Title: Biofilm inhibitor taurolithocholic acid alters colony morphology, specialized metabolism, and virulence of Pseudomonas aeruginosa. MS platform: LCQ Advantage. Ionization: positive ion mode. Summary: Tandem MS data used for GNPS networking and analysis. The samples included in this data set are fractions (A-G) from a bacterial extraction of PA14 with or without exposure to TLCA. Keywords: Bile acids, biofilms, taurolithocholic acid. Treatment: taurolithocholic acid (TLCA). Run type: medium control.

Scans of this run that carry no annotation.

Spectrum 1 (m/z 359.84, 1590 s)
strong (>30%): 213.64 324.55 342.64
medium (5-30%): 162.56 226.88 244.96 258.46 263.87 282.79 360.00

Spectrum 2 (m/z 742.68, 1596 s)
strong (>30%): 583.94 742.30
medium (5-30%): 493.90 576.86 581.28 723.90

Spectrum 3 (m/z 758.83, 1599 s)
strong (>30%): 298.45 428.73 502.68
medium (5-30%): 280.96 282.16 299.47 312.41 358.39 429.79 503.72

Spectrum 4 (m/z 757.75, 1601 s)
strong (>30%): 298.39 502.62
medium (5-30%): 266.71 280.90 312.44 324.94 358.38 414.69 428.69 591.64

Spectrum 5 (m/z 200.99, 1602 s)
strong (>30%): 154.63 164.63 182.69 186.27 200.84
medium (5-30%): 100.71 112.00 122.81 126.77 168.55

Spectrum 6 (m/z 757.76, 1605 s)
strong (>30%): 298.41 428.82 502.70
medium (5-30%): 266.77 280.80 312.54 354.84 355.89 372.68 740.75

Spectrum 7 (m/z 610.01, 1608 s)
strong (>30%): 354.75 386.55 609.78
medium (5-30%): 238.42 284.67 296.40 298.38 310.78 312.35 592.58

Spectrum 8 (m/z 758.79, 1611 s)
strong (>30%): 298.47 428.77 502.66
medium (5-30%): 280.78 296.81 299.49 312.55 358.31 503.79 740.55

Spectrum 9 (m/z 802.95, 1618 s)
strong (>30%): 675.81 713.70 757.69 784.60 803.09
medium (5-30%): 412.79 475.80 690.70 748.22

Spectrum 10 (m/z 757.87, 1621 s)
strong (>30%): 298.49 428.70 502.64
medium (5-30%): 266.74 280.74 296.86 297.63 312.39 358.42 372.37

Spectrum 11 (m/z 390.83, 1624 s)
strong (>30%): 148.87 166.60 278.65
medium (5-30%): 112.59 180.66 260.43
weak (<5%): 277.96

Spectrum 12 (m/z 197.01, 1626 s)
strong (>30%): 178.74 196.87
medium (5-30%): 112.68 122.80 136.73 138.84
weak (<5%): 94.63 150.92 160.91 179.67

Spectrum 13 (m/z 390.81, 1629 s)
strong (>30%): 148.86 166.61 278.60
medium (5-30%): 112.53 162.98 180.59 259.69 260.44

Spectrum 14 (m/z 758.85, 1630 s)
strong (>30%): 298.47 428.78 502.70 503.73
medium (5-30%): 280.78 296.90 299.55 312.49 358.41 429.80

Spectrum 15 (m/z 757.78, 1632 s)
strong (>30%): 298.28 428.81 502.71
medium (5-30%): 280.80 282.64 312.42 358.15 372.11 460.33 758.01

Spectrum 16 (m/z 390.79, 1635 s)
strong (>30%): 148.85 166.63 278.61
medium (5-30%): 112.45 162.87 180.60 260.35

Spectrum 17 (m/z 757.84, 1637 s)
strong (>30%): 298.49 358.49 428.76 502.57
medium (5-30%): 266.72 280.80 296.81 297.77 312.57 432.41

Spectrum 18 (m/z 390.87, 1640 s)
strong (>30%): 148.88 166.62 278.61
medium (5-30%): 180.71 260.43
weak (<5%): 112.58

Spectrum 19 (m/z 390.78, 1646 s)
strong (>30%): 148.85 166.65 278.66
medium (5-30%): 180.66 259.85 260.59
weak (<5%): 112.47 162.87 277.80

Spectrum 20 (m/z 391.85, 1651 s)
strong (>30%): 148.85 166.65 260.32 278.64
medium (5-30%): 112.60 259.07

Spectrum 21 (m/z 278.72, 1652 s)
strong (>30%): 166.57 204.51
medium (5-30%): 148.83 165.82 202.58 260.73 278.91
weak (<5%): 168.58

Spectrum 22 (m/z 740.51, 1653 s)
strong (>30%): 512.13 513.13 582.06 609.03 614.22 617.19
medium (5-30%): 740.32

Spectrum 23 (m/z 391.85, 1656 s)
strong (>30%): 148.88 166.60 260.50 278.61
medium (5-30%): 112.50 259.74

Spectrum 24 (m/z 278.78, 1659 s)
strong (>30%): 148.76 166.52 204.53
medium (5-30%): 115.62 202.39 218.70 222.54 260.83 278.91
weak (<5%): 247.04

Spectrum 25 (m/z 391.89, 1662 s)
strong (>30%): 148.86 260.34 278.63
medium (5-30%): 112.64 166.67 259.22
weak (<5%): 279.65

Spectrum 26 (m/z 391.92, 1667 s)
strong (>30%): 148.88 260.34 278.64
medium (5-30%): 112.57 166.67 259.16

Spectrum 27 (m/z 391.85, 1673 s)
strong (>30%): 148.87 166.63 260.33 278.65
medium (5-30%): 112.60 259.14
weak (<5%): 180.61

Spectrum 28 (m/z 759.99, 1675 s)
strong (>30%): 298.54 299.46 300.56 428.67 429.73 502.80 503.77 504.70
medium (5-30%): 280.92 430.69

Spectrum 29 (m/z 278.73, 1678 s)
strong (>30%): 148.71 166.67 204.40
medium (5-30%): 122.85 193.78 211.51 222.85 231.77 260.69 278.94

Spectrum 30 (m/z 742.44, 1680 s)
strong (>30%): 585.00 587.59 742.11
medium (5-30%): 625.62 657.84 709.68

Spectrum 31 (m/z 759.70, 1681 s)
strong (>30%): 298.44 299.47 429.82 502.72 503.70
medium (5-30%): 312.58 354.78 358.46 428.81 504.60

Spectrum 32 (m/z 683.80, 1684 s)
strong (>30%): 358.40 428.73
medium (5-30%): 238.33 280.88 354.55 370.66 372.49 445.02 460.60 683.50

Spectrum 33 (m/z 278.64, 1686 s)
strong (>30%): 148.81 204.58 278.79
medium (5-30%): 151.70 166.61 218.97 252.42 260.18 261.75
weak (<5%): 234.08

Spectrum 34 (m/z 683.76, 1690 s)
strong (>30%): 358.44 428.72
medium (5-30%): 266.54 354.90 356.32 372.33 386.52 391.04 457.74 683.89

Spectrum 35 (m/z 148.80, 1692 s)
strong (>30%): 148.86
medium (5-30%): 134.62
weak (<5%): 73.46 116.56 130.25

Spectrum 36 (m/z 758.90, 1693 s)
strong (>30%): 298.46 428.76 502.71
medium (5-30%): 280.86 299.54 312.52 358.51 429.68 503.73 740.40

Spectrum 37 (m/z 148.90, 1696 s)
strong (>30%): 148.83
medium (5-30%): 72.74 116.51 134.46
weak (<5%): 104.87 119.53 120.77 130.91 132.68

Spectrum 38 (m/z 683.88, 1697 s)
strong (>30%): 358.44 428.72
medium (5-30%): 324.75 354.81 372.56 428.12 460.40
weak (<5%): 298.58 342.44

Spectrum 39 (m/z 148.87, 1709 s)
strong (>30%): 148.82
medium (5-30%): 130.55
weak (<5%): 104.79 106.73 115.78 119.65 122.02 131.64

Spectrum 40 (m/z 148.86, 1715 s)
strong (>30%): 148.87
weak (<5%): 105.12 106.88 121.71 130.37

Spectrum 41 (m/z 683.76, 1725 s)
strong (>30%): 358.02 428.65
medium (5-30%): 224.66 268.88 282.87 354.63 358.74 372.42 460.54 683.76

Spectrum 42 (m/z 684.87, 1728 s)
strong (>30%): 428.74 429.71
medium (5-30%): 354.71 358.34 359.39 684.83
weak (<5%): 340.55 355.98 444.61

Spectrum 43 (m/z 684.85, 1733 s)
strong (>30%): 428.76 429.80
medium (5-30%): 354.70 357.81 358.53 359.46 372.36 461.41
weak (<5%): 298.39 355.71

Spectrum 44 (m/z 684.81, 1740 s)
strong (>30%): 428.76 429.78
medium (5-30%): 354.79 358.37 359.57 460.00
weak (<5%): 372.55

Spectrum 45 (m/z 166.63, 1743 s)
strong (>30%): 148.76 166.82
medium (5-30%): 59.56 104.78 119.93 120.75 124.58
weak (<5%): 106.66 109.64 149.61

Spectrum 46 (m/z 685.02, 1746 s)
strong (>30%): 358.36 428.81 429.76
medium (5-30%): 354.79 355.84 359.47 373.68 683.22 684.76

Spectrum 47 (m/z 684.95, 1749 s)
strong (>30%): 428.72 429.75
medium (5-30%): 354.86 358.31 359.44 444.62 683.16 684.98
weak (<5%): 372.52 445.54

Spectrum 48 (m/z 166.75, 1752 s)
strong (>30%): 148.74 166.82
medium (5-30%): 104.66 138.72
weak (<5%): 108.67 124.88 134.68 149.96 162.95

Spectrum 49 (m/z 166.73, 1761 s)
strong (>30%): 148.75 166.83
medium (5-30%): 138.66
weak (<5%): 92.79 108.85 110.73 120.92 124.84 134.48 147.45

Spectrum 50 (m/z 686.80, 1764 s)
strong (>30%): 428.77 429.76 430.72 431.76
medium (5-30%): 354.73 356.73 358.23 359.45 360.55 685.15

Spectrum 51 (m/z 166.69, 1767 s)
strong (>30%): 148.75 166.74
medium (5-30%): 104.80 107.04 149.82
weak (<5%): 123.81 124.68

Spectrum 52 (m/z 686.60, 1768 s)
strong (>30%): 428.81 430.76
medium (5-30%): 356.67 358.19 360.48 429.78
weak (<5%): 354.75 359.19 668.67

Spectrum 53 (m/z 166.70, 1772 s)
strong (>30%): 148.72 166.77
medium (5-30%): 104.59 124.20 138.83
weak (<5%): 92.64 106.95 110.50 122.79 149.87

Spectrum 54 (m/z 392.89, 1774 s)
strong (>30%): 148.90 166.63 261.32 278.69 279.66
medium (5-30%): 149.92 151.16 167.64 260.29 280.72

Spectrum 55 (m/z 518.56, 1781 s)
strong (>30%): 297.84 298.53
medium (5-30%): 238.01 280.94 312.54 340.43 358.79 502.58 517.03
weak (<5%): 431.70

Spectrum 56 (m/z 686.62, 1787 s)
strong (>30%): 428.75 429.83 430.76
medium (5-30%): 354.79 355.72 356.81 358.36 359.50 360.50 431.65

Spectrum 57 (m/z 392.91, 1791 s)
strong (>30%): 148.84 166.71 260.53 261.50 278.77 279.78
medium (5-30%): 149.91 150.77 167.64 280.81

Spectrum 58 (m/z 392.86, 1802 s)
strong (>30%): 148.84 149.91 166.65 260.39 261.38 278.64 279.67
medium (5-30%): 167.74 280.73
weak (<5%): 111.85
